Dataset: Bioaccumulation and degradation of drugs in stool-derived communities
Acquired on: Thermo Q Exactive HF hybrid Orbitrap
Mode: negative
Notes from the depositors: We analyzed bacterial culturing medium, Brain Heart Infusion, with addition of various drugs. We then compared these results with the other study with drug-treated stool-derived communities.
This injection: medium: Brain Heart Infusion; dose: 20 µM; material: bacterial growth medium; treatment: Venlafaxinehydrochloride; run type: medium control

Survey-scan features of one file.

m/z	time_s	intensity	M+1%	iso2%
328.113	134	2.4e5	-	-
292.136	134	2.3e5	-	-
363.112	134	2.1e5	-	-
455.192	134	1.7e5	-	-
368.102	134	5.9e5	25	-
158.045	134	4.5e5	-	-
140.975	134	4.2e5	-	-
135.894	134	2.9e5	-	-
374.141	134	1.8e5	-	-
139.998	134	1.3e5	-	-
329.127	135	1.2e6	20	29
227.069	135	7.3e5	-	-
332.125	135	5.5e5	-	-
142.972	135	3.8e5	-	-
279.099	135	3.8e5	-	-
195.976	135	3.4e5	-	-
87.972	135	3.0e5	-	-
193.979	135	2.1e5	-	-
89.969	135	1.8e5	-	-
197.973	135	1.7e5	-	-
315.075	135	1.5e5	-	-
96.969	135	1.4e6	-	-
315.057	135	1.0e6	-	-
200.067	135	9.3e5	-	-
221.024	135	7.0e5	-	-
170.056	135	5.6e5	-	-
429.182	135	5.0e5	-	-
132.946	135	4.0e5	-	-
215.082	135	4.0e5	-	-
183.082	135	2.8e5	-	-
159.029	135	2.7e5	-	-
265.083	135	2.3e5	-	-
414.180	135	1.7e5	-	-
117.018	135	1.5e6	5	-
245.114	135	1.1e6	-	-
328.094	135	7.6e5	-	-
370.154	135	6.4e5	21	-
231.098	135	6.4e5	-	-
362.185	135	6.4e5	-	-
247.049	135	6.2e5	-	-
254.067	135	5.8e5	-	-
334.177	135	5.7e5	-	-
527.192	135	5.6e5	-	-
488.262	135	5.5e5	-	-
152.002	135	5.3e5	-	-
167.001	135	5.0e5	-	-
330.167	135	4.5e5	-	-
423.181	135	4.5e5	-	-
221.033	135	4.0e5	-	-
309.109	135	3.7e5	-	-
228.037	135	3.7e5	-	-
132.867	135	3.4e5	-	-
320.102	135	3.4e5	-	-
257.114	135	3.3e5	-	-
212.056	135	3.2e5	-	-
319.094	135	3.0e5	-	-
449.181	135	2.8e5	-	-
425.192	135	2.5e5	-	-
245.078	135	2.4e5	-	-
229.083	135	2.0e5	-	-
146.045	135	1.9e5	-	-
433.222	135	1.8e5	-	-
172.061	135	1.7e5	-	-
479.264	135	1.7e5	-	-
285.001	135	1.6e5	-	-
496.314	135	1.5e5	-	-
285.157	135	1.4e5	-	-
131.034	135	1.3e5	-	-
405.155	136	1.4e6	-	-
205.839	136	1.2e6	-	-
369.178	136	1.2e6	-	-
182.031	136	1.1e6	-	-
207.836	136	1.1e6	-	-
252.057	136	9.9e5	-	-
366.180	136	7.1e5	-	-
215.067	136	6.9e5	-	-
158.082	136	6.8e5	-	-
316.151	136	6.1e5	-	-
407.152	136	5.8e5	-	-
112.895	136	4.7e5	-	-
442.231	136	4.5e5	-	-
462.246	136	3.9e5	-	-
164.002	136	3.9e5	-	-
322.117	136	3.6e5	-	-
228.087	136	3.0e5	-	-
386.157	136	2.9e5	-	-
134.865	136	2.4e5	-	-
252.112	136	2.3e5	-	-
328.152	136	2.3e5	-	-
368.177	136	2.2e5	-	-
495.206	136	2.1e5	-	-
112.040	136	1.7e5	-	-
443.288	136	1.7e5	-	-
506.272	136	1.6e5	-	-
186.077	136	1.4e5	-	-
350.948	136	4.4e5	-	-
466.231	136	3.0e5	-	-
253.094	137	3.9e5	-	-
196.072	137	3.3e5	-	-
457.163	137	2.9e5	-	-
95.807	137	2.9e5	-	-
415.202	137	2.3e5	-	-
95.809	137	2.2e5	-	-
222.088	137	1.9e5	-	-
127.050	137	1.6e5	-	-
406.117	137	1.2e6	-	-
238.004	137	9.7e5	-	-
184.072	137	8.0e5	-	-
360.977	137	5.1e5	-	-
120.927	137	5.0e5	-	-
407.172	137	4.8e5	-	-
116.050	137	4.0e5	-	-
208.114	137	3.8e5	-	-
240.001	137	3.3e5	-	-
249.088	137	2.3e5	-	-
362.974	137	2.2e5	-	-
321.965	137	2.1e5	-	-
456.237	137	1.7e5	-	-
444.938	137	1.7e5	-	-
164.663	137	1.3e5	-	-
241.038	137	6.4e5	-	-
551.320	137	5.1e5	38	-
535.030	137	4.8e5	-	-
165.068	137	4.1e5	-	-
210.077	137	3.8e5	-	-
405.927	137	3.3e5	-	-
292.075	137	2.9e5	-	-
62.008	137	2.5e5	-	-
325.000	137	2.3e5	-	-
62.009	137	2.3e5	-	-
71.761	137	1.5e5	-	-
291.146	138	1.5e6	18	-
417.226	138	1.3e6	19	-
499.918	138	7.0e5	-	-
454.967	138	7.0e5	-	-
288.084	138	4.8e5	-	-
242.078	138	4.3e5	-	-
238.131	138	4.2e5	-	-
543.190	138	3.1e5	-	-
538.928	138	2.9e5	-	-
551.153	138	2.5e5	-	-
342.178	138	2.3e5	-	-
384.154	138	2.2e5	-	-
407.924	138	2.0e5	-	-
501.916	138	2.0e5	-	-
375.108	138	1.3e5	-	-
392.194	138	1.3e5	-	-
397.246	138	8.3e5	18	-
431.230	138	5.7e5	23	-
333.122	138	4.0e5	-	-
583.879	138	3.8e5	-	-
337.152	138	3.3e5	-	-
410.170	138	2.9e5	-	-
667.841	138	2.6e5	-	-
211.062	138	2.5e5	-	-
312.193	138	1.4e5	-	-
585.878	138	1.3e5	-	-
363.179	139	1.1e6	-	-
291.099	139	1.1e6	-	-
247.112	139	7.6e5	11	-
409.184	139	5.3e5	18	-
634.727	139	3.1e5	-	-
716.690	139	3.1e5	-	-
300.135	139	2.7e5	-	-
288.851	139	2.1e5	-	-
375.060	139	2.0e5	-	-
257.068	139	1.8e5	-	-
153.032	139	1.7e5	-	-
538.738	139	1.6e5	-	-
454.777	139	1.6e5	-	-
800.652	139	1.4e5	-	-
202.892	139	1.3e5	-	-
261.124	139	1.4e6	-	-
464.805	139	1.3e6	8	40
548.767	139	9.1e5	-	-
381.972	139	6.4e5	-	-
425.204	139	5.3e5	19	-
632.728	139	4.6e5	-	-
550.765	139	4.4e5	-	-
465.933	139	3.5e5	-	-
549.895	139	3.1e5	-	-
633.856	139	2.1e5	-	-
345.086	139	2.1e5	-	-
383.970	139	1.3e5	-	-
151.060	140	1.3e6	-	-
299.138	140	9.6e5	-	-
200.067	140	4.8e5	-	-
170.057	140	2.8e5	-	-
176.092	140	2.2e5	-	-
439.220	140	1.7e5	-	-
522.294	140	1.4e5	-	-
243.062	140	6.5e5	-	-
197.066	140	6.2e5	-	-
429.218	140	4.5e5	-	-
224.115	140	3.3e5	-	-
468.148	140	2.2e5	-	-
196.947	140	2.0e5	-	-
372.812	140	1.5e5	-	-
141.066	140	1.5e5	-	-
211.082	140	1.3e5	-	-
